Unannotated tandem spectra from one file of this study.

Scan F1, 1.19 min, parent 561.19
62.21; 72 | 67.76; 64 | 83.75; 70 | 117.13; 63 | 147.32; 61 | 221.12; 100 | 246.30; 65 | 275.86; 76

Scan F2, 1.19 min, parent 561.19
97.22; 84 | 132.76; 88 | 137.06; 98 | 147.13; 83 | 155.83; 97 | 177.84; 100 | 223.95; 87 | 298.77; 97

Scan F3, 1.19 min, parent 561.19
50.53; 11 | 61.53; 9 | 67.29; 9 | 74.82; 10 | 123.67; 9 | 132.98; 11 | 203.05; 23 | 214.94; 100 | 381.13; 34 | 399.14; 10 | 481.30; 9 | 561.19; 61

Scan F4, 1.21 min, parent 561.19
79.24; 23 | 87.69; 21 | 90.57; 22 | 92.36; 22 | 92.61; 22 | 98.80; 21 | 102.53; 21 | 116.99; 22 | 120.45; 26 | 131.79; 27 | 200.83; 25 | 203.05; 28 | 214.92; 99 | 214.95; 100 | 221.10; 21 | 358.58; 27 | 561.19; 41

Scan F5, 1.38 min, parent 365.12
54.43; 1 | 60.49; 1 | 61.21; 1 | 63.16; 1 | 76.90; 1 | 87.20; 1 | 111.89; 2 | 126.91; 2 | 205.15; 1 | 216.34; 3 | 216.36; 4 | 221.07; 7 | 231.69; 1 | 239.08; 2 | 258.04; 1 | 263.07; 2 | 283.53; 1 | 365.12; 100

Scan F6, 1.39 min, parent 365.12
75.98; 44 | 91.06; 42 | 101.51; 48 | 113.67; 58 | 221.06; 100 | 239.07; 61 | 246.14; 45 | 365.12; 100

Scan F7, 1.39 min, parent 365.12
56.81; 72 | 64.57; 77 | 79.59; 86 | 109.08; 88 | 133.12; 73 | 223.89; 75 | 325.47; 100

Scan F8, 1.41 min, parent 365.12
52.76; 73 | 65.12; 80 | 69.58; 85 | 76.23; 86 | 94.82; 100 | 102.78; 95 | 138.60; 79

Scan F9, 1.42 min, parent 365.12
64.21; 5 | 95.12; 5 | 157.61; 5 | 216.34; 21 | 333.21; 6 | 347.84; 6 | 365.12; 100 | 365.17; 6

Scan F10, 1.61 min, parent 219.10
79.78; 4 | 98.69; 3 | 104.89; 3 | 133.96; 7 | 137.76; 4 | 141.00; 18 | 142.29; 4 | 144.68; 4 | 157.01; 23 | 158.95; 5 | 159.01; 64 | 177.95; 5 | 201.00; 7 | 218.92; 5 | 219.01; 22 | 219.05; 7 | 219.10; 100

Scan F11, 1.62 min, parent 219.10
56.97; 13 | 59.80; 9 | 61.01; 100 | 63.01; 36 | 64.85; 11 | 79.02; 17 | 85.10; 11 | 87.34; 9 | 95.05; 15 | 97.01; 16 | 104.61; 9 | 105.05; 14 | 130.74; 12 | 133.96; 13 | 159.01; 77 | 191.86; 11

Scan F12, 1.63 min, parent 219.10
61.01; 8 | 64.66; 5 | 66.40; 5 | 69.81; 5 | 91.57; 5 | 95.05; 9 | 130.68; 5 | 131.05; 24 | 133.96; 12 | 134.98; 6 | 141.00; 5 | 157.01; 24 | 158.95; 6 | 159.01; 100 | 171.60; 5 | 173.10; 32 | 199.30; 5 | 219.10; 10

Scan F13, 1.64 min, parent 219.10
59.78; 5 | 62.33; 6 | 64.12; 5 | 69.14; 5 | 86.56; 5 | 95.05; 6 | 131.05; 70 | 133.96; 10 | 134.98; 5 | 141.00; 12 | 157.01; 37 | 159.01; 100 | 173.10; 94 | 201.00; 6 | 218.93; 10 | 219.01; 28 | 219.10; 86

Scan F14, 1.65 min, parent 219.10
88.73; 3 | 95.05; 5 | 105.04; 5 | 131.05; 84 | 133.96; 12 | 141.00; 15 | 153.77; 3 | 157.01; 18 | 159.01; 44 | 173.10; 100 | 201.00; 3 | 209.89; 3 | 218.93; 6 | 219.01; 12 | 219.10; 39

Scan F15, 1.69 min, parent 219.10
53.04; 7 | 61.01; 72 | 61.48; 6 | 63.01; 13 | 65.39; 9 | 68.58; 7 | 79.02; 7 | 95.05; 17 | 105.04; 17 | 131.05; 43 | 133.96; 16 | 151.97; 8 | 157.01; 9 | 158.07; 10 | 159.01; 100 | 173.10; 42

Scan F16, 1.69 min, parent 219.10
78.56; 6 | 89.33; 7 | 106.42; 6 | 107.02; 6 | 122.52; 7 | 131.05; 60 | 133.96; 25 | 141.00; 36 | 157.01; 34 | 158.95; 10 | 159.01; 100 | 173.10; 81 | 177.95; 6 | 201.00; 9 | 218.92; 9 | 219.01; 39 | 219.05; 13 | 219.10; 77

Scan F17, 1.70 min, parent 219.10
53.04; 6 | 61.01; 8 | 70.41; 5 | 78.59; 5 | 83.38; 5 | 87.85; 5 | 90.31; 5 | 95.05; 10 | 117.03; 6 | 120.52; 5 | 131.05; 33 | 132.65; 6 | 133.96; 20 | 141.00; 9 | 157.01; 41 | 159.01; 100 | 173.10; 37 | 201.00; 6

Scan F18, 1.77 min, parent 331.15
52.40; 63 | 52.50; 53 | 57.52; 66 | 79.74; 54 | 96.96; 62 | 102.97; 58 | 119.86; 57 | 134.27; 61 | 168.64; 61 | 191.80; 56 | 221.10; 100 | 249.73; 62

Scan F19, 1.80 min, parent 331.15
50.75; 4 | 74.36; 5 | 82.67; 5 | 130.27; 5 | 147.03; 4 | 149.47; 5 | 221.10; 7 | 331.15; 100

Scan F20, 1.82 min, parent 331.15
61.51; 11 | 69.66; 10 | 78.31; 9 | 82.17; 9 | 143.79; 10 | 162.33; 12 | 195.20; 11 | 221.11; 14 | 243.19; 10 | 257.81; 11 | 295.13; 10 | 331.15; 100

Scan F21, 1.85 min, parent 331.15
69.76; 65 | 164.39; 73 | 221.11; 100

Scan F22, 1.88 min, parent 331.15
51.17; 52 | 54.97; 67 | 60.65; 50 | 64.01; 55 | 64.08; 65 | 73.60; 70 | 88.04; 73 | 91.64; 72 | 102.10; 67 | 178.80; 65 | 186.24; 65 | 221.11; 100 | 237.43; 62 | 250.69; 63 | 257.22; 68 | 262.08; 75

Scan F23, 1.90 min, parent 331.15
90.10; 7 | 115.98; 8 | 124.24; 6 | 125.08; 8 | 142.90; 7 | 149.16; 7 | 156.48; 6 | 206.55; 7 | 216.75; 17 | 216.77; 16 | 313.76; 8 | 331.15; 100

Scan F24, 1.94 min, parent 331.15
57.83; 21 | 60.02; 17 | 63.20; 20 | 66.30; 18 | 133.34; 21 | 216.76; 100 | 217.24; 20 | 331.15; 87

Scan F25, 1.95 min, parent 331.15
59.40; 85 | 82.67; 100 | 90.22; 85 | 92.80; 87 | 168.50; 93 | 221.10; 85 | 237.54; 89 | 263.98; 88

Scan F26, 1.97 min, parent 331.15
56.91; 47 | 66.72; 43 | 72.79; 41 | 92.66; 49 | 98.07; 46 | 106.75; 45 | 117.34; 46 | 202.10; 49 | 215.59; 50 | 221.11; 100 | 241.98; 55

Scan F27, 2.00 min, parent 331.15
55.12; 77 | 67.06; 72 | 74.79; 78 | 91.83; 78 | 98.48; 86 | 149.25; 86 | 221.12; 100 | 265.70; 90

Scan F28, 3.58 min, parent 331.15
51.20; 16 | 56.84; 24 | 61.82; 18 | 72.03; 19 | 74.49; 15 | 99.73; 18 | 228.84; 19 | 331.15; 100

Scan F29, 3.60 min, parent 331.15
214.61; 5 | 216.76; 19 | 331.15; 100

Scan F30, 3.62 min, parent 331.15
52.39; 9 | 53.97; 8 | 58.41; 8 | 60.14; 8 | 64.05; 9 | 66.97; 8 | 101.89; 10 | 133.91; 9 | 148.30; 10 | 156.86; 9 | 216.76; 44 | 331.15; 100

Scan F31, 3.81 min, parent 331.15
62.02; 2 | 77.17; 2 | 128.49; 2 | 164.80; 2 | 193.33; 2 | 216.75; 10 | 331.08; 3 | 331.15; 100

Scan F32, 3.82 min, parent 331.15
66.77; 59 | 69.92; 56 | 101.34; 56 | 154.61; 66 | 193.19; 54 | 200.86; 57 | 244.63; 57 | 331.15; 100

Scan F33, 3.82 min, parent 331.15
106.76; 72 | 110.88; 73 | 142.37; 66 | 142.68; 79 | 221.10; 100 | 222.75; 74 | 240.53; 70

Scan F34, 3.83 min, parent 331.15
58.37; 1 | 71.81; 1 | 105.53; 2 | 178.56; 2 | 216.74; 3 | 216.77; 4 | 331.08; 2 | 331.15; 100

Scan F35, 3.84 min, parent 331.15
55.76; 69 | 110.63; 77 | 134.52; 78 | 175.57; 75 | 221.11; 88 | 221.43; 79 | 244.75; 73 | 331.15; 100

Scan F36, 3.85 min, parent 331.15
56.46; 2 | 58.43; 2 | 65.87; 2 | 120.56; 3 | 147.70; 3 | 216.75; 14 | 331.15; 100

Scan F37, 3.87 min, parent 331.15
52.06; 81 | 59.46; 84 | 60.86; 91 | 63.69; 78 | 94.66; 80 | 112.49; 100 | 120.71; 92 | 242.15; 84

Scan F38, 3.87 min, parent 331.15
59.99; 8 | 62.51; 8 | 65.13; 9 | 67.14; 9 | 74.78; 8 | 81.91; 10 | 117.02; 8 | 129.44; 8 | 216.75; 41 | 316.55; 9 | 331.15; 100

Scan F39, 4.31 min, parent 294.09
154.11; 100 | 221.10; 100 | 233.66; 96

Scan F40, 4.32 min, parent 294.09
84.24; 23 | 93.19; 23 | 98.99; 18 | 101.60; 20 | 221.11; 32 | 228.59; 22 | 268.56; 25 | 280.07; 100

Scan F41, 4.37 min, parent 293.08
62.75; 6 | 99.44; 7 | 123.05; 6 | 130.08; 6 | 166.56; 6 | 167.42; 7 | 168.12; 7 | 193.85; 7 | 217.27; 12 | 217.30; 26 | 280.07; 100

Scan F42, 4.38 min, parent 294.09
61.49; 6 | 155.36; 7 | 181.36; 7 | 217.28; 21 | 220.61; 8 | 280.07; 100

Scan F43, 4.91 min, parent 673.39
185.04; 17 | 467.35; 8 | 511.34; 100 | 673.39; 99

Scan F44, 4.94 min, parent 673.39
77.52; 4 | 85.63; 4 | 87.30; 4 | 96.05; 4 | 124.59; 5 | 155.19; 4 | 171.28; 5 | 185.04; 40 | 221.11; 8 | 467.35; 17 | 511.34; 100 | 673.39; 18

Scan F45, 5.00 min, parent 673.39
60.33; 64 | 60.65; 50 | 73.80; 56 | 80.00; 58 | 111.23; 56 | 185.63; 57 | 221.11; 100 | 242.10; 58

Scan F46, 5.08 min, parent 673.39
56.81; 3 | 74.82; 3 | 185.04; 22 | 467.35; 4 | 511.34; 88 | 673.39; 100

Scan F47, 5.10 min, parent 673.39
50.58; 79 | 52.90; 81 | 53.97; 82 | 66.53; 69 | 70.82; 78 | 74.43; 100 | 87.72; 96 | 88.54; 91 | 99.52; 91 | 154.44; 85 | 157.25; 88 | 246.91; 88

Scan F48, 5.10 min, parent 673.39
74.82; 3 | 185.04; 23 | 467.35; 3 | 511.34; 79 | 673.39; 100

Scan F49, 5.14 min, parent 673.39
185.04; 28 | 511.34; 100 | 673.39; 8

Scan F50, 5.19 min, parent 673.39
90.67; 69 | 131.35; 73 | 150.05; 79 | 187.11; 69 | 211.02; 80 | 221.11; 100 | 298.58; 80 | 335.57; 75

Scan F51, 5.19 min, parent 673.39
185.04; 12 | 511.34; 100 | 673.39; 67

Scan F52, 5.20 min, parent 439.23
203.05; 100

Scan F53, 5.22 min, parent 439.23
203.05; 100

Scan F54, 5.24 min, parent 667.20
53.70; 11 | 89.41; 11 | 91.67; 11 | 92.31; 11 | 153.19; 11 | 233.06; 11 | 304.26; 21 | 463.13; 100

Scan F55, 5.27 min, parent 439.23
68.20; 47 | 170.11; 51 | 304.26; 100

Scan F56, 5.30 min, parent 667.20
66.56; 60 | 68.03; 69 | 91.01; 64 | 93.20; 62 | 102.57; 63 | 111.29; 68 | 137.65; 71 | 221.11; 100 | 232.58; 69 | 449.81; 75 | 503.43; 69 | 567.20; 66

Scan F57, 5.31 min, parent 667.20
297.07; 4 | 304.26; 5 | 381.14; 3 | 445.13; 3 | 463.07; 5 | 463.14; 100 | 654.26; 3

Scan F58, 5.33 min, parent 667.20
243.06; 3 | 297.07; 9 | 445.13; 9 | 463.14; 100 | 667.20; 3

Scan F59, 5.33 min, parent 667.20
131.05; 12 | 243.06; 13 | 245.06; 3 | 297.07; 15 | 333.09; 7 | 445.12; 12 | 463.14; 100

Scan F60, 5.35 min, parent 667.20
131.05; 24 | 149.02; 4 | 213.05; 3 | 243.06; 13 | 245.06; 4 | 285.07; 10 | 297.07; 26 | 315.08; 7 | 333.09; 7 | 357.09; 6 | 375.10; 5 | 445.13; 14 | 463.14; 100 | 505.15; 28

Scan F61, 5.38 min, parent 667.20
109.03; 3 | 131.05; 29 | 149.02; 3 | 171.04; 3 | 213.05; 4 | 243.06; 14 | 245.06; 5 | 285.07; 11 | 297.07; 32 | 315.08; 9 | 333.09; 10 | 357.09; 9 | 375.11; 3 | 445.13; 15 | 463.14; 100 | 505.15; 37

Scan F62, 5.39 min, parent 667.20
53.08; 42 | 61.41; 44 | 62.38; 48 | 103.05; 88 | 131.05; 100 | 221.11; 50 | 312.30; 55 | 388.95; 49

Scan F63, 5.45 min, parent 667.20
51.28; 14 | 58.08; 14 | 71.69; 13 | 93.08; 17 | 108.68; 19 | 370.29; 14 | 463.14; 100

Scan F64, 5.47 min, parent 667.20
297.07; 13 | 304.24; 3 | 445.12; 8 | 463.14; 100 | 463.21; 3 | 505.15; 30

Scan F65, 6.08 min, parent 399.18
229.05; 100 | 399.18; 57

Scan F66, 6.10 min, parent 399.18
229.05; 100 | 399.18; 57

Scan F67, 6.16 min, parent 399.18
199.04; 5 | 229.05; 100 | 399.18; 6

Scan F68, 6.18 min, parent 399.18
229.05; 100 | 399.18; 60 | 399.30; 3

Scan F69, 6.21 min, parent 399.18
50.65; 65 | 73.98; 65 | 78.06; 67 | 143.10; 66 | 221.12; 98 | 229.05; 100 | 364.61; 74

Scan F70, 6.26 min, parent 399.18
58.87; 86 | 60.57; 80 | 64.23; 80 | 68.68; 89 | 121.78; 92 | 170.39; 88 | 182.35; 98 | 188.73; 99 | 203.66; 90 | 229.05; 100 | 331.79; 91 | 371.55; 91

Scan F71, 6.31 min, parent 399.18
215.99; 11 | 229.05; 100 | 229.07; 3 | 399.18; 57

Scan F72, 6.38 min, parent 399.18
63.64; 5 | 93.84; 6 | 136.88; 6 | 221.11; 10 | 229.05; 100 | 296.29; 20 | 330.00; 5 | 399.18; 7

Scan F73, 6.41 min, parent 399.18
65.25; 5 | 75.63; 4 | 95.44; 4 | 117.14; 5 | 199.04; 5 | 229.05; 100 | 338.69; 4 | 399.18; 7

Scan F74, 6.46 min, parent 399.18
51.55; 62 | 57.43; 59 | 61.37; 55 | 63.87; 60 | 72.89; 59 | 144.74; 61 | 184.99; 61 | 221.12; 100 | 250.06; 67 | 315.59; 66 | 363.96; 65
